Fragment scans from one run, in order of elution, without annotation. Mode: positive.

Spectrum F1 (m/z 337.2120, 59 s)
m/z	59.062	161.102	167.111	187.113	201.043	215.102	279.093	279.100	279.242	319.207	319.230	319.253	337.214
Relative	0.94	0.07	0.02	0.03	0.02	0.05	0.05	0.04	0.03	0.06	0.02	0.02	1.00

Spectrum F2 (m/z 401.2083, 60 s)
m/z	59.063	88.111	89.115	296.956	296.968	317.118	319.115	327.105	341.109	365.331	366.310	383.226	383.286	401.211
Relative	0.54	0.26	0.08	0.03	0.03	0.04	0.08	0.06	0.03	0.05	0.03	0.04	0.03	1.00

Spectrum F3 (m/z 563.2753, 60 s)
m/z	59.062	59.074	285.167	317.120	563.276
Relative	0.05	0.02	0.03	0.02	1.00

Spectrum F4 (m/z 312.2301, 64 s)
m/z	91.055	98.987	133.100	149.015	149.027	211.108	267.182	277.174	277.219	282.194	284.182	295.189	295.226	312.229
Relative	0.06	0.07	0.03	0.04	0.04	0.07	0.05	0.06	0.06	0.04	0.04	0.12	0.21	1.00

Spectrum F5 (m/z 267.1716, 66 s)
m/z	80.974	98.984	155.046	211.109	267.175
Relative	0.05	1.00	0.22	0.21	0.52

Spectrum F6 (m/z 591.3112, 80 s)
m/z	59.063	133.087	177.114	221.139	291.237	292.234	336.259	448.258	530.376	531.216	531.244	573.391	574.405	591.309
Relative	0.03	0.03	0.02	0.02	0.03	0.04	0.03	0.06	0.02	0.02	0.02	0.02	0.33	1.00

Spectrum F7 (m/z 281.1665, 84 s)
m/z	123.034	149.024	149.094	150.026	151.028	205.087	206.091	207.090	239.148	263.233	281.169
Relative	0.04	0.49	0.03	0.75	1.00	0.05	0.08	0.14	0.06	0.06	0.29

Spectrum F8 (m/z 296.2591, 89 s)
m/z	121.028	149.023	205.086	279.159
Relative	0.03	1.00	0.17	0.20

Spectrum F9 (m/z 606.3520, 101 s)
m/z	103.023	145.067	147.046	184.072	189.097	191.072	221.081	235.092	279.128	311.295	409.228	524.277	571.328	606.353
Relative	0.01	0.02	0.12	0.01	0.02	0.03	0.02	0.02	0.02	0.06	0.12	0.02	0.03	1.00

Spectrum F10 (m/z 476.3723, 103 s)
m/z	85.030	313.274	353.259	362.323	364.177	415.225	417.304	418.346	420.243	433.235	441.321	458.278	459.290	476.375
Relative	0.01	0.04	0.01	0.01	0.01	0.04	0.01	0.01	0.01	0.17	0.01	0.01	0.02	1.00

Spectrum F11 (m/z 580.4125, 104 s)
m/z	184.074	301.142	302.143	504.342	520.242	522.355	580.408
Relative	0.11	0.10	0.10	0.05	0.03	1.00	0.17

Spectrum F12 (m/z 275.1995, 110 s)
m/z	93.030	121.028	149.059	149.100	163.110	173.096	184.074	189.125	191.107	203.154	256.962	257.273	258.142	275.199
Relative	0.04	0.47	0.77	0.03	0.03	0.03	0.02	0.03	0.04	0.07	0.05	0.02	0.03	1.00

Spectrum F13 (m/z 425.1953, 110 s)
m/z	98.984	133.085	134.095	155.008	239.153	240.153	343.193	365.231	407.334	407.361	408.259	408.342	408.376	425.199
Relative	0.02	0.06	0.02	0.07	0.03	0.05	0.02	0.05	0.02	0.03	0.26	0.42	0.02	1.00

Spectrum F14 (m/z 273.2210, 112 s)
m/z	59.065	100.078	133.063	135.080	147.077	149.094	171.108	175.110	203.140	255.252	255.299	256.249	256.264	273.224
Relative	0.05	0.06	0.05	0.16	0.11	0.09	0.06	0.07	0.14	1.00	0.06	0.08	0.16	0.52

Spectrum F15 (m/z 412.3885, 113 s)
m/z	59.065	95.085	100.116	223.212	262.224	377.295	377.312	394.343	395.109	395.290	395.327	395.353	395.375	412.393
Relative	0.33	0.03	0.01	0.02	0.07	0.07	0.07	0.07	0.02	0.20	0.10	0.02	0.07	1.00

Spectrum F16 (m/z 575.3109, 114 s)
m/z	59.063	59.070	149.024	150.023	205.087	206.087	228.270	279.159	280.165	296.176	297.238	297.250	515.227	575.318
Relative	0.05	0.01	0.19	0.10	0.09	0.07	0.02	0.27	0.31	0.01	0.03	0.02	0.01	1.00

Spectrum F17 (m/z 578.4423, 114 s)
m/z	192.956	282.280	300.289	301.148	321.222	378.200	457.203	517.156	517.213	518.259	518.979	519.241	520.357	561.352
Relative	0.03	0.64	0.42	0.07	0.04	0.03	1.00	0.05	0.02	0.95	0.03	0.02	0.02	0.03

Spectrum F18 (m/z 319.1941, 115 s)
m/z	56.968	59.061	110.975	126.102	155.143	157.048	167.046	221.214	263.134	270.207	270.217	301.266	319.197
Relative	0.01	0.01	0.02	0.01	0.02	0.01	0.01	0.02	0.02	0.01	0.01	0.01	1.00

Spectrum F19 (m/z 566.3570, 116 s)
m/z	59.063	133.089	184.069	228.273	367.285	367.311	463.227	508.269	508.299	508.321	508.364	548.293	566.362
Relative	0.17	0.03	0.01	0.05	0.41	0.03	0.03	0.03	0.10	0.24	0.03	0.05	1.00

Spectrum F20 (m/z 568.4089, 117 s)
m/z	104.107	184.073	492.346	510.357	568.412
Relative	0.02	0.12	0.07	1.00	0.15

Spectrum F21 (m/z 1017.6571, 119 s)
m/z	510.356	511.372	532.340	533.336	1017.652
Relative	1.00	0.03	0.11	0.07	0.56

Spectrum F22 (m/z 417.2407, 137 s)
m/z	296.199	297.198	297.278	298.280	301.136	356.221	357.203	357.235	357.261	399.262	399.302	399.317	400.335	417.237
Relative	0.03	0.16	0.10	0.03	0.03	0.03	0.04	0.04	0.05	0.05	0.11	0.09	0.04	1.00

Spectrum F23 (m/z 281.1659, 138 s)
m/z	121.027	122.031	123.033	149.023	150.026	151.028	205.084	206.089	207.091	263.234	281.164
Relative	0.04	0.03	0.05	0.56	0.82	1.00	0.05	0.08	0.21	0.02	0.27

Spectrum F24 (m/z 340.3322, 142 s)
m/z	59.063	123.117	266.285	282.280	298.316	305.244	312.323	313.332	322.281	322.355	323.190	323.259	323.287
Relative	0.23	0.04	0.03	1.00	0.04	0.05	0.04	0.04	0.06	0.02	0.04	0.04	0.08

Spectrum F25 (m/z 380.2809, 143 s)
m/z	102.128	149.019	195.123	222.146	233.085	250.078	250.180	251.044	251.057	279.162	321.214	338.970	339.181	380.283
Relative	1.00	0.06	0.03	0.07	0.04	0.03	0.03	0.05	0.05	0.03	0.18	0.09	0.05	0.76

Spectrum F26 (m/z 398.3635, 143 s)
m/z	85.070	123.118	149.059	151.147	289.246	309.281	321.207	338.233	357.244	363.298	363.323	381.294	381.307	381.341
Relative	0.18	0.17	0.31	0.25	0.38	0.94	0.49	0.37	0.28	0.37	1.00	0.44	0.68	0.39

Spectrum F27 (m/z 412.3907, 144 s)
m/z	59.062	88.114	179.103	301.139	376.300	376.324	376.334	377.336	394.371	395.250	395.324	395.352	395.369	412.389
Relative	0.24	0.09	0.04	0.10	0.08	0.10	0.14	0.13	0.06	0.04	0.08	0.12	0.06	1.00

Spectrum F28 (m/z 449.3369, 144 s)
m/z	59.062	135.084	171.146	368.332	389.339	431.339	432.301	440.794	440.809
Relative	1.00	0.17	0.04	0.09	0.13	0.42	0.33	0.09	0.05

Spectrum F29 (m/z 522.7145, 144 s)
m/z	59.063	132.136	137.043	166.067	184.070	184.083	242.280	242.302	243.284	244.290	244.302	459.230	464.341	500.797
Relative	0.06	0.03	0.05	0.04	0.24	0.09	0.67	0.07	1.00	0.31	0.11	0.42	0.09	0.15

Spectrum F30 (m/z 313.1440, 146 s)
m/z	65.042	69.077	91.054	109.104	121.030	149.021	205.086	212.091	239.065	281.251	295.257	295.293	296.271	313.140
Relative	0.03	0.03	0.73	0.03	0.04	1.00	0.43	0.03	0.04	0.05	0.03	0.05	0.08	0.63

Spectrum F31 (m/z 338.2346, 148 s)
m/z	59.064	60.066	60.084	88.115	127.084	149.019	279.150	280.092	280.308	281.322	303.263	311.327	321.257	338.232
Relative	0.57	0.09	0.20	0.04	0.04	0.10	0.04	0.13	0.15	0.04	0.04	0.06	0.13	1.00

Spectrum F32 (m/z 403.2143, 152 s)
m/z	59.061	125.109	137.057	149.062	299.281	321.197	321.215	343.196	343.223	362.242	368.323	368.351	385.325	385.356
Relative	0.16	0.07	0.10	0.05	0.27	0.41	1.00	0.35	0.12	0.08	0.08	0.04	0.19	0.09

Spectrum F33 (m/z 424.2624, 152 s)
m/z	105.070	140.139	147.121	225.133	239.149	251.043	323.228	329.185	381.361	383.238	389.330	406.428	407.264	407.346
Relative	0.38	0.46	0.18	0.50	0.52	0.24	1.00	0.27	0.22	0.87	0.22	0.52	0.45	0.22

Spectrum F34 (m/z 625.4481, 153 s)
m/z	211.096	347.261	347.285	347.300	437.306	480.209	502.472	505.315	565.118	565.302	566.361	567.368	581.229	625.446
Relative	0.02	0.03	0.07	0.03	0.06	0.03	0.04	0.02	0.03	0.05	0.05	0.05	0.03	1.00

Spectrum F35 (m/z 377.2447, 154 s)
m/z	59.066	135.083	149.025	214.950	217.057	256.966	261.043	317.008	317.038	336.173	336.192	342.318	360.238	377.244
Relative	0.02	0.03	0.02	0.02	0.02	0.25	0.07	0.02	0.03	0.02	0.14	0.02	0.03	1.00

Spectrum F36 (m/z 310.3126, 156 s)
m/z	56.056	149.024	205.088	209.120	228.231	250.168	251.122	254.200	279.156	292.293	293.175	293.203	295.118	310.312
Relative	0.04	0.18	0.07	0.02	0.03	0.03	0.06	0.03	0.03	0.08	0.19	0.04	0.04	1.00

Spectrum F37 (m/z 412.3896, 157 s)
m/z	59.062	88.113	93.068	135.077	163.145	363.285	371.221	395.268	395.345	412.391
Relative	0.26	0.05	0.03	0.02	0.01	0.01	0.09	0.12	0.03	1.00

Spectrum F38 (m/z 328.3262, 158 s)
m/z	59.062	239.242	270.275	280.299	292.297	310.311	311.294	328.323
Relative	0.13	0.03	0.03	0.08	0.08	1.00	0.12	0.52

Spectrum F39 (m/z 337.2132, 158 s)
m/z	59.062	279.099	337.213
Relative	1.00	0.07	0.66

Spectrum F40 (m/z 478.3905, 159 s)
m/z	88.112	165.087	168.001	306.322	443.391	460.234	461.306	461.383	461.393	478.395
Relative	0.62	0.08	0.09	0.16	0.07	0.02	0.07	0.20	0.14	1.00

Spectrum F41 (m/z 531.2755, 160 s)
m/z	59.070	119.084	133.065	135.081	263.126	307.119	397.203	397.221	411.189	471.258	488.267	488.291	531.280
Relative	0.02	0.27	0.13	0.02	0.09	0.02	0.19	0.03	0.03	0.04	0.07	0.10	1.00

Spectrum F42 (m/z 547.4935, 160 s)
m/z	88.111	165.094	268.295	268.313	269.297	292.205	460.377	460.395	487.236	488.267	488.293	509.363	530.384	547.497
Relative	0.07	0.03	0.08	0.05	0.19	0.07	0.15	0.46	0.09	0.13	0.05	0.03	0.17	1.00

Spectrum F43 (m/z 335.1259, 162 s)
m/z	107.051	149.023	165.166	256.958	256.972	318.225	335.129
Relative	0.02	0.05	0.01	0.01	0.01	0.01	1.00

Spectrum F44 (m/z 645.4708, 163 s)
m/z	71.083	89.064	133.090	172.113	177.107	313.305	353.275	367.231	397.260	636.957	645.469
Relative	0.01	0.03	0.03	0.02	0.04	0.02	0.03	0.07	0.01	0.16	1.00

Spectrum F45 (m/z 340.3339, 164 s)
m/z	59.062	97.107	99.081	102.130	127.089	161.134	253.161	305.281	322.188	322.347	323.116	323.232	323.303	340.331
Relative	0.48	0.04	0.04	0.06	0.06	0.14	0.04	0.05	0.10	1.00	0.05	0.12	0.37	0.39

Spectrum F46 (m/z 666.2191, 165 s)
m/z	184.077	344.304	554.259	556.265	606.290	666.219
Relative	0.09	0.03	0.08	0.03	0.05	1.00

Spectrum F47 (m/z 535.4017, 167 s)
m/z	89.060	133.083	177.109	256.299	256.961	257.301	265.172	357.335	394.331	414.761	477.457	517.355	526.888	535.402
Relative	0.03	0.05	0.06	0.30	0.02	0.23	0.02	0.02	0.08	0.02	0.04	0.02	0.31	1.00

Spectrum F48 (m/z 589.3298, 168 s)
m/z	59.064	88.115	127.112	311.189	311.253	311.307	365.313	488.302	502.443	526.232	526.270	527.274	528.200	589.333
Relative	0.15	0.01	0.01	0.03	0.02	0.03	0.06	0.03	0.04	0.03	0.05	0.06	0.01	1.00

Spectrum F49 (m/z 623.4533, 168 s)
m/z	104.107	443.215	482.389	501.184	504.275	525.375	527.276	563.222	563.314	563.341	564.285	564.306	614.927	623.456
Relative	0.05	0.22	0.10	0.10	0.17	0.08	0.08	0.30	0.06	0.06	0.08	0.14	0.12	1.00

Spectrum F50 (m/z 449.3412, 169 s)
m/z	59.063	88.115
Relative	1.00	0.06

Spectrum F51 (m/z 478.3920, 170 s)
m/z	88.113	149.025	167.996	281.044	376.305	408.350	461.167	478.394
Relative	0.58	0.05	0.05	0.06	0.06	0.05	0.05	1.00

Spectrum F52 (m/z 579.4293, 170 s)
m/z	301.141	476.201	519.254	570.918	579.423
Relative	1.00	0.02	0.05	0.02	0.14

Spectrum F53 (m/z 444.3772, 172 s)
m/z	59.062	88.113	133.097	166.091	256.293	311.293	377.314	386.333	391.353	395.323	395.362	427.328	427.379	444.381
Relative	0.33	0.10	0.08	0.14	0.09	1.00	0.14	0.14	0.11	0.14	0.14	0.24	0.19	0.53

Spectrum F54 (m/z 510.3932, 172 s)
m/z	104.105	167.977	184.074	256.297	283.176	449.242	449.285	461.361	461.870	467.263	492.340	493.395	493.419	510.387
Relative	0.05	0.08	0.12	0.05	0.03	0.54	0.01	0.02	0.02	0.02	0.04	0.02	0.03	1.00

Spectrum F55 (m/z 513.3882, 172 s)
m/z	73.070	89.058	133.084	133.091	177.111	221.143	240.235	257.302	265.154	353.217	392.758	459.264	504.877	513.388
Relative	0.03	0.06	0.06	0.04	0.08	0.04	0.05	0.05	0.06	0.04	0.03	0.03	0.43	1.00

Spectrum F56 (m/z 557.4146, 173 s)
m/z	89.059	133.090	224.059	256.299	355.068	357.066	358.080	372.101	373.101	374.104	540.160	540.416	548.893	557.415
Relative	0.07	0.08	0.09	0.07	0.08	0.07	0.08	0.17	0.19	0.21	0.10	0.17	0.21	1.00

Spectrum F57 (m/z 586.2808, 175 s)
m/z	59.061	243.968	256.301	257.292	257.972	258.308	439.340	488.312	510.290	525.227	526.263	526.311	528.277	586.285
Relative	0.02	0.10	0.22	0.02	0.02	0.02	0.04	0.08	0.02	0.89	0.68	0.02	0.06	1.00

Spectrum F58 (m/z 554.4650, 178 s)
m/z	133.085	177.111	207.033	223.064	256.303	266.998	281.051	327.200	343.323	355.071	371.104	537.148	537.437	554.461
Relative	0.03	0.03	0.04	0.12	0.04	0.08	0.09	0.04	0.02	0.27	0.42	0.03	0.35	1.00

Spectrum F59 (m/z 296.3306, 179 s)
m/z	121.028	149.023	205.085	279.160	296.332
Relative	0.02	1.00	0.19	0.22	0.28

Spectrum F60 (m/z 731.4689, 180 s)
m/z	184.071	256.300	291.228	602.289	658.356	659.886	669.255	671.302	714.401	714.446	714.542	722.959	723.453	731.476
Relative	0.03	0.03	0.04	0.05	0.03	0.05	0.04	0.03	0.04	0.08	0.06	0.65	0.04	1.00

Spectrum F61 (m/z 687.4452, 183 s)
m/z	221.176	279.154	280.170	296.331	297.335	391.288	392.295	408.311	408.328	409.314	409.334	627.235	678.931	687.444
Relative	0.04	0.04	0.08	0.05	0.05	0.04	0.04	0.05	0.04	0.10	0.07	0.06	1.00	0.58

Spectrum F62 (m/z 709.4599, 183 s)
m/z	184.076	247.195	256.296	257.087	291.236	431.240	637.871	647.166	649.218	674.416	700.953	701.459	709.468
Relative	0.02	0.01	0.02	0.01	0.03	0.05	0.01	0.01	0.03	0.01	0.59	0.06	1.00

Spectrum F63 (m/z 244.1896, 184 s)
m/z	77.042	82.998	101.009	124.020	135.114	143.055	184.081	203.108	208.165	226.182	227.156	227.188	227.203	244.189
Relative	0.26	0.34	0.26	0.36	0.40	0.41	0.35	0.36	0.55	0.76	0.26	0.58	0.26	1.00

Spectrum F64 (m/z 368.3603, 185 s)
m/z	59.062	88.112	89.114	123.118	256.294	280.094	310.311	322.321	333.282	340.361	350.332	350.385	351.244	351.326
Relative	0.24	0.70	0.33	0.10	0.12	0.10	1.00	0.13	0.14	0.29	0.15	0.35	0.12	0.26

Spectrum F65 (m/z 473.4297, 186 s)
m/z	59.063	88.112	195.178	282.318	346.218	413.251	414.287	417.260	473.426
Relative	1.00	0.66	0.13	0.24	0.27	0.78	0.39	0.29	0.62

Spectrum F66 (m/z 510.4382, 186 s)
m/z	86.095	104.110	133.089	164.916	177.116	184.073	367.272	367.290	376.248	449.234	450.283	492.347	493.391	493.412
Relative	0.12	0.15	0.20	0.13	0.04	0.75	0.09	0.17	0.06	0.10	0.17	0.15	0.29	1.00

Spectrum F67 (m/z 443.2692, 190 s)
m/z	309.211	323.224	327.216	341.237	353.233	383.250	443.268
Relative	0.76	0.32	0.04	0.03	0.02	0.21	1.00

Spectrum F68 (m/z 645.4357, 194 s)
m/z	300.186	301.075	301.143	367.281	547.350	585.403	645.439
Relative	0.03	0.04	1.00	0.14	0.03	0.03	0.31

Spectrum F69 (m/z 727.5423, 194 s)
m/z	301.141	309.212	323.229	383.254	443.272	607.500	653.511	667.524	727.543
Relative	0.02	0.13	0.03	0.06	0.18	0.02	0.02	1.00	0.21

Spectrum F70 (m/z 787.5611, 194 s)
m/z	309.214	383.254	401.245	401.265	443.272	503.221	635.484	653.515	667.510	705.466	727.488	727.534	727.560	787.565
Relative	0.22	0.08	0.03	0.04	0.80	0.03	0.04	0.05	0.08	0.03	0.03	0.09	0.32	1.00

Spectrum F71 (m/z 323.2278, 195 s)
m/z	81.069	84.083	97.098	123.112	179.095	193.130	195.111	239.103	240.132	262.946	287.298	305.286	323.226
Relative	0.01	0.01	0.01	0.01	0.01	0.01	0.01	0.01	0.01	0.01	0.01	0.01	1.00

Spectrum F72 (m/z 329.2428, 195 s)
m/z	62.060	98.985	135.079	149.026	174.995	176.985	197.079	250.998	252.995	255.122	311.317	311.351	312.292	329.244
Relative	0.02	0.07	0.02	0.02	0.04	0.03	0.03	0.02	0.06	0.03	0.02	0.07	0.04	1.00

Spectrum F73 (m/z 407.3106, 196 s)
m/z	59.062	107.048	129.100	135.079	142.081	229.159	285.212	307.251	324.200	347.229	389.337	389.360	389.382	407.309
Relative	0.05	0.02	0.06	0.03	0.04	0.02	0.10	0.05	0.03	0.03	0.06	0.05	0.04	1.00

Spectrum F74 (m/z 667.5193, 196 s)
m/z	270.326	282.317	301.146	309.209	322.910	323.227	389.332	607.247	607.320	607.471	607.504	631.600	650.400	667.523
Relative	0.02	0.15	0.01	0.15	0.09	0.13	0.05	0.05	0.05	0.02	0.20	0.05	0.11	1.00

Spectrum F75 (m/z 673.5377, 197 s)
m/z	227.130	282.320	283.318	301.141	329.248	367.289	389.260	395.296	399.236	530.738	548.038	560.061	613.527	656.503
Relative	0.06	0.53	0.33	0.07	1.00	0.12	0.12	0.08	0.20	0.12	0.09	0.09	0.06	0.20

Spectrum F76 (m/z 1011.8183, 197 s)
m/z	667.501	667.536	667.560	951.725	980.778	1011.807	1011.832
Relative	0.29	0.23	0.06	0.07	0.15	1.00	0.04

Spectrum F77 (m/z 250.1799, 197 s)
m/z	133.138	159.070	167.132	167.152	190.087	208.121	250.183
Relative	0.02	0.13	0.10	0.10	0.06	0.03	1.00

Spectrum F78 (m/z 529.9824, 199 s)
m/z	57.075	58.068	140.141	256.264	257.269	417.298	417.851	467.999	473.920	474.441	529.982
Relative	0.01	0.04	0.08	0.21	0.01	0.04	0.01	0.01	0.18	0.01	1.00

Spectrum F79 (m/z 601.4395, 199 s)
m/z	59.064	270.310	323.347	413.319	415.266	463.282	481.227	525.352	525.379	539.236	541.236	541.299	543.402	601.437
Relative	0.06	0.02	0.01	0.18	0.02	0.05	0.06	0.04	0.03	0.02	0.09	0.04	0.03	1.00

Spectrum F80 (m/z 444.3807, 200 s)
m/z	59.062	271.326	295.212	309.209	310.208	310.220	323.227	324.223	395.361	403.258	409.342	427.349	427.374	444.384
Relative	0.34	0.05	0.01	0.01	0.02	0.03	0.01	0.07	0.02	0.01	0.01	0.02	0.03	1.00

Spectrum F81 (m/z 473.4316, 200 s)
m/z	59.063	88.080	88.112	103.094	270.321	361.154	361.187	386.263	413.268	415.262	417.247	455.288	455.379
Relative	0.16	0.10	0.38	0.04	0.16	0.02	0.08	0.08	1.00	0.02	0.09	0.02	0.02

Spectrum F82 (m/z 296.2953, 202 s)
m/z	121.028	149.023	205.085	279.157	296.294
Relative	0.03	1.00	0.19	0.23	0.29

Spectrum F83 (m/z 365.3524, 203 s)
m/z	58.069	88.115	123.116	149.021	252.205	278.179	279.150	306.283	308.331	320.287	324.253	334.314	347.281	365.353
Relative	0.01	0.02	0.02	0.01	0.02	0.02	0.01	0.02	0.24	0.02	0.01	0.12	0.02	1.00

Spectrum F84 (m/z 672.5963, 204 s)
m/z	227.125	270.313	282.315	381.235	393.291	394.308	483.374	637.451	637.494	663.941	672.595
Relative	0.03	0.07	1.00	0.04	0.02	0.02	0.05	0.05	0.02	0.03	0.26

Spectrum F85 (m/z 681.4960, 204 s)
m/z	89.062	133.085	177.113	385.370	398.287	439.213	496.267	546.838	551.350	552.328	608.387	664.458	672.990	681.497
Relative	0.02	0.02	0.02	0.02	0.03	0.01	0.02	0.01	0.01	0.05	0.06	0.18	0.12	1.00

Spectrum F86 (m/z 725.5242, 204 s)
m/z	301.141	335.129	382.272	413.264	456.257	529.974	529.998	530.484	627.548	665.547	668.574	716.951	717.025	725.528
Relative	0.02	0.20	0.03	0.14	0.01	0.03	0.03	0.09	0.02	0.02	0.02	0.02	0.12	1.00

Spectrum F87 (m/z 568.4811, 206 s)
m/z	89.059	133.085	177.113	270.319	284.294	285.168	285.298	327.199	508.230	551.450	568.484
Relative	0.03	0.03	0.02	0.04	0.97	0.07	0.87	0.04	0.02	0.28	1.00

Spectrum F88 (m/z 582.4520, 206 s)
m/z	270.316	301.140	477.330	522.268	565.247	565.470	582.460
Relative	1.00	0.03	0.04	0.02	0.05	0.04	0.54

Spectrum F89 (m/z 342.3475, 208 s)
m/z	59.063	282.318	284.294	301.140	324.328	324.362
Relative	0.14	0.04	0.24	1.00	0.05	0.07

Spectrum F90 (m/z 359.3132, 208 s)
m/z	124.118	227.065	256.964	301.140	301.163	317.998	318.280	341.312	341.358	342.095	342.116	342.169	342.299	342.350
Relative	0.11	0.11	0.27	0.81	0.08	0.09	0.26	0.44	0.20	1.00	0.30	0.13	0.49	0.54

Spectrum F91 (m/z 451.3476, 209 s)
m/z	59.064	59.077	60.059	60.067	60.088	149.029	173.077	219.084	350.240	392.273	415.420	434.345	451.347
Relative	0.18	0.03	0.01	0.05	0.03	0.01	0.01	0.02	0.04	0.03	0.04	0.04	1.00

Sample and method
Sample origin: Mus musculus
Material: dorsal root ganglia
Time: 24 weeks of age
Treatment: high-fat diet plus streptozotocin
Strain: C57BL/6
Dataset: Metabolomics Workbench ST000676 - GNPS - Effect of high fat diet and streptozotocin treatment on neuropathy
